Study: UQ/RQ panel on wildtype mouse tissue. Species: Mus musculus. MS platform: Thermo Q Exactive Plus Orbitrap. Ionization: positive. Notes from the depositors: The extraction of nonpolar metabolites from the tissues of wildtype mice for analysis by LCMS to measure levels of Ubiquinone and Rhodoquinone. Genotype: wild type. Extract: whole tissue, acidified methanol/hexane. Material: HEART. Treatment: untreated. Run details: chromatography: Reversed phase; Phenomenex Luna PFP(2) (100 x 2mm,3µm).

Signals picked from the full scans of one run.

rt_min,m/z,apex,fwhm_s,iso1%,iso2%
6.50,981.797,1.3e4,7,74,-
6.50,617.470,1.2e4,22,-,-
6.51,796.523,1.4e4,4,-,-
6.51,865.670,1.3e4,4,-,-
6.52,925.793,2.8e4,18,57,-
6.52,636.596,2.2e4,14,-,-
6.52,949.642,1.4e4,5,-,-
6.52,726.465,1.3e4,28,-,-
6.53,679.482,2.1e4,3,-,-
6.56,635.463,1.7e4,9,-,-
6.56,915.697,1.4e4,2,-,-
6.56,857.676,1.4e4,7,-,-
6.56,660.500,1.3e4,4,-,-
6.56,818.473,1.1e4,30,-,-
6.56,940.736,1.1e4,10,-,-
6.56,951.660,1.1e4,9,-,-
6.57,858.676,1.5e4,4,-,-
6.57,928.710,1.4e4,16,-,-
6.57,792.574,1.4e4,34,-,-
6.57,727.466,1.3e4,17,-,-
6.57,862.600,1.1e4,12,-,-
6.57,689.517,1.1e4,12,-,-
6.57,842.673,1.1e4,9,-,-
6.58,693.456,1.8e4,5,-,-
6.58,967.656,1.4e4,6,-,-
6.59,931.684,1.8e4,12,-,-
6.59,687.401,1.2e4,36,-,-
6.60,817.448,2.5e4,17,-,-
6.60,796.522,1.4e4,7,-,-
6.60,902.687,1.1e4,10,-,-
6.61,621.435,2.7e4,39,-,-
6.61,636.588,2.2e4,12,-,-
6.61,868.715,1.8e4,7,-,-
6.61,865.710,1.7e4,5,88,-
6.61,845.614,1.3e4,3,-,-
6.61,854.576,1.3e4,6,-,-
6.61,785.590,1.1e4,9,-,-
6.61,650.448,1.1e4,7,-,-
6.62,701.399,1.9e4,11,-,-
6.62,616.478,1.8e4,4,-,-
6.62,871.733,1.7e4,2,-,-
6.62,693.468,1.6e4,34,-,-
6.62,810.563,1.6e4,6,-,-
6.62,857.660,1.5e4,31,-,-
6.62,861.620,1.3e4,7,-,-
6.62,793.591,1.3e4,7,-,-
6.63,855.678,1.6e4,9,-,-
6.63,788.610,1.3e4,36,-,-
6.63,877.734,1.2e4,4,-,-
6.63,802.593,1.1e4,21,-,-
6.64,928.716,1.6e4,16,-,-
6.64,866.691,1.4e4,12,-,-
6.64,949.659,1.4e4,9,-,-
6.66,750.525,1.5e4,62,-,-
6.66,856.673,1.1e4,8,-,-
6.66,645.497,1.1e4,4,-,-
6.67,915.707,2.0e4,20,-,-
6.67,618.629,1.7e4,20,-,-
6.68,749.535,1.1e4,26,-,-
6.69,976.843,2.7e4,8,39,-
6.69,626.596,1.3e4,18,-,-
6.69,787.594,1.1e4,5,-,-
6.69,830.655,1.1e4,6,-,-
6.70,631.547,2.6e4,22,31,-
6.70,624.599,2.0e4,37,-,-
6.70,819.594,2.0e4,26,-,-
6.70,757.463,1.5e4,39,-,-
6.70,925.666,1.4e4,7,79,-
6.70,969.719,1.2e4,14,-,-
6.71,892.696,2.6e4,20,-,-
6.71,643.367,2.4e4,20,-,-
6.71,605.416,2.3e4,39,-,-
6.71,934.695,2.2e4,7,-,-
6.71,619.430,2.1e4,27,-,-
6.71,841.678,2.0e4,9,53,-
6.71,836.572,1.9e4,7,-,-
6.71,951.659,1.9e4,6,-,-
6.71,918.708,1.9e4,50,-,-
6.71,753.501,1.8e4,5,-,-
6.71,941.714,1.7e4,7,-,-
6.71,801.592,1.6e4,41,-,-
6.71,811.562,1.6e4,6,-,-
6.71,818.455,1.5e4,5,-,-
6.71,799.583,1.5e4,2,-,-
6.71,707.481,1.5e4,7,-,-
6.71,814.646,1.4e4,12,-,-
6.71,773.563,1.3e4,59,-,-
6.71,785.576,1.2e4,14,-,-
6.71,813.624,1.1e4,8,-,-
6.72,981.794,2.4e4,7,66,-
6.72,770.742,1.5e4,7,-,-
6.72,683.638,1.4e4,23,-,-
6.72,967.676,1.4e4,9,-,-
6.72,635.452,1.3e4,9,-,-
6.72,846.619,1.1e4,18,-,-
6.74,710.511,1.6e4,18,-,-
6.74,952.818,1.2e4,6,-,-
6.74,982.791,1.1e4,9,-,-
6.75,652.628,2.1e4,14,52,-
6.75,618.625,1.2e4,7,-,-
6.75,689.520,1.1e4,10,-,-
6.77,775.575,2.0e4,62,-,-
6.77,941.732,1.9e4,5,47,-
6.77,836.582,1.7e4,7,-,-
6.77,839.645,1.3e4,19,-,-
6.77,840.671,1.2e4,9,-,-
6.78,925.786,2.1e4,6,-,-
6.78,934.683,1.7e4,4,-,-
6.78,810.565,1.4e4,19,-,-
6.79,679.478,2.4e4,10,-,-
6.79,647.473,2.0e4,39,-,-
6.79,693.459,1.6e4,9,-,-
6.79,723.508,1.5e4,12,-,-
6.79,846.628,1.1e4,5,-,-
6.80,930.762,1.9e4,4,-,-
6.80,965.713,1.4e4,7,-,-
6.80,796.521,1.2e4,3,-,-
6.81,898.749,2.6e4,4,-,-
6.81,940.753,2.3e4,15,-,-
6.81,677.465,2.2e4,12,-,-
6.81,757.456,1.8e4,7,-,-
6.81,753.510,1.6e4,18,-,-
6.81,707.474,1.3e4,16,-,-
6.81,990.735,1.1e4,11,-,-
6.81,834.606,1.1e4,6,-,-
6.81,687.401,1.1e4,14,-,-
6.82,679.470,2.5e4,7,-,-
6.82,963.725,2.2e4,7,-,-
6.83,963.714,2.2e4,13,79,-
6.83,614.490,1.8e4,109,-,-
6.83,658.516,1.5e4,5,-,-
6.83,953.743,1.5e4,7,-,-
6.83,834.596,1.3e4,18,-,-
6.84,926.802,2.3e4,9,-,-
6.84,602.524,1.6e4,8,-,-
6.84,837.586,1.4e4,20,-,-
6.84,767.532,1.3e4,24,-,-
6.85,750.529,1.3e4,5,-,-
6.85,940.255,1.2e4,7,-,-
6.85,813.610,1.2e4,6,-,-
6.86,938.724,2.8e4,45,-,-
6.86,626.398,1.7e4,33,36,-
6.86,699.405,1.7e4,17,35,-
6.86,801.604,1.5e4,13,-,-
6.86,652.447,1.4e4,13,-,-
6.86,633.449,1.4e4,57,-,-
6.86,951.685,1.3e4,5,-,-
6.86,705.510,1.3e4,9,-,-
6.86,731.411,1.2e4,9,-,-
6.86,673.508,1.1e4,9,-,-
6.86,846.626,1.1e4,23,-,-
6.87,649.436,2.5e4,64,-,-
6.87,941.738,1.7e4,7,-,-
6.87,927.694,1.7e4,7,-,-
6.87,951.670,1.5e4,9,-,-
6.87,927.248,1.3e4,11,-,-
6.87,747.533,1.3e4,28,-,-
6.87,840.663,1.2e4,9,-,-
6.87,802.597,1.2e4,11,-,-
6.87,847.622,1.2e4,15,-,-
6.87,645.498,1.2e4,9,-,-
6.87,676.456,1.1e4,4,-,-
6.88,914.744,2.5e4,9,-,-
6.89,927.726,2.3e4,7,-,-
6.89,861.613,1.9e4,5,-,-
6.89,721.496,1.6e4,56,-,-
6.90,650.436,2.0e4,19,-,-
6.90,651.444,1.4e4,12,-,-
6.90,757.452,1.3e4,4,-,-
6.90,661.501,1.2e4,3,-,-
6.91,928.714,1.6e4,18,-,-
6.91,914.242,1.2e4,11,84,-
6.92,854.171,2.7e4,10,-,-
6.92,866.693,1.1e4,9,-,-
6.93,901.798,1.8e4,6,-,-
6.93,732.555,1.4e4,10,-,-
6.93,686.534,1.4e4,6,-,-
6.93,873.718,1.1e4,9,-,-
6.94,855.172,2.5e4,9,56,34
6.95,610.605,2.2e4,10,-,-
6.95,957.791,2.0e4,4,-,-
6.95,822.764,1.7e4,5,62,-
6.95,874.260,1.7e4,9,72,71
6.96,934.695,2.1e4,11,-,-
6.96,659.515,1.2e4,61,-,-
6.96,617.482,1.1e4,12,-,-
6.97,882.656,1.6e4,17,-,-
6.97,949.646,1.2e4,7,-,-
6.97,648.470,1.2e4,27,-,-
6.97,793.573,1.2e4,20,-,-
6.99,900.818,2.0e4,4,-,-
6.99,888.747,1.3e4,9,-,-
6.99,651.439,1.1e4,4,-,-
6.99,983.802,1.1e4,9,-,-
7.00,814.643,1.4e4,21,-,-
7.01,931.776,1.4e4,6,-,-
7.02,813.624,1.1e4,6,-,-
7.03,973.762,2.6e4,16,-,-
7.03,868.709,2.5e4,17,-,-
7.03,951.665,2.0e4,2,-,-
